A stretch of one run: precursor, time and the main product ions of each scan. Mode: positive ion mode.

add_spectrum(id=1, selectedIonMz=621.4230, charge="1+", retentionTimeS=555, productMz=[74.097,183.162,185.159,147.186,219.181,303.317,63.888,316.186], h=[100,48,12,11,5,3,2,2])

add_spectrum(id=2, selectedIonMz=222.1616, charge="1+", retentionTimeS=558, productMz=[207.138,222.163,69.070,179.107,191.952,65.998], h=[100,75,7,6,5,5])

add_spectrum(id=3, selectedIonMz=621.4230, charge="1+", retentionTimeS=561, productMz=[74.097,183.162,185.159,147.186,221.225,221.247,197.081,412.232,131.065,98.913], h=[100,52,12,12,6,4,3,3,3,3])

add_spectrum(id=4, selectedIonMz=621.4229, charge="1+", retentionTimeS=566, productMz=[74.097,183.162,147.186,185.159,621.415,57.071,114.985,54.965], h=[100,45,10,9,3,3,2,2])

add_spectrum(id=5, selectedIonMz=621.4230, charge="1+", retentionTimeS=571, productMz=[74.097,183.162,185.160,219.001,147.186,229.845,189.154], h=[100,54,10,9,7,3,3])

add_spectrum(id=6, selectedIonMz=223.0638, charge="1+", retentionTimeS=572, productMz=[107.086,121.101,109.102,55.055,81.071,95.086,69.071,159.118,195.118,123.081], h=[100,95,92,86,86,85,84,78,66,65])

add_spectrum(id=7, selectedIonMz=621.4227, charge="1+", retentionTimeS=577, productMz=[74.097,183.162,218.219,185.160,147.186,57.071,450.192,181.929,146.182,283.845], h=[100,46,11,10,9,4,3,3,3,3])

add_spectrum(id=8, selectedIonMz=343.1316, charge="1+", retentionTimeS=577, productMz=[343.131,297.221,169.101,74.097,225.164,177.128,303.340,95.086,81.070,183.117], h=[100,16,15,15,15,11,10,7,7,6])

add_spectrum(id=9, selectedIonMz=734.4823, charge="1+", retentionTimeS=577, productMz=[74.097,183.162,185.159,147.185,294.226,160.911,89.070], h=[100,48,46,7,7,6,6])

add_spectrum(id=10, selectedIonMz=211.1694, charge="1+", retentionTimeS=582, productMz=[95.086,123.081,109.102,211.168,69.071,57.071,71.086,83.086,123.117,55.055], h=[100,75,67,54,50,37,34,33,30,30])

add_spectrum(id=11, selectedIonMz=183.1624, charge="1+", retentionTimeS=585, productMz=[74.097,113.964,118.967,57.071,105.034,137.002,141.984,118.991,131.975,155.085], h=[100,22,17,12,10,8,7,6,6,5])

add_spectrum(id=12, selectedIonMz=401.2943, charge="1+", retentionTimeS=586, productMz=[74.097,343.131,219.820,183.163,80.948,57.070,73.936,303.322,147.186,93.070], h=[100,22,11,8,6,5,4,4,3,3])

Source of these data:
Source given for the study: environmental samples
Instrument: Q Exactive HF
Preparation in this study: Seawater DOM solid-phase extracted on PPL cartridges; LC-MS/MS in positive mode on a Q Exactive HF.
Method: LC-MS/MS positive mode, Q Exactive HF
Setting: incubation experiment E2
Extract: PPL solid-phase extraction
Material: seawater dissolved organic matter
Title: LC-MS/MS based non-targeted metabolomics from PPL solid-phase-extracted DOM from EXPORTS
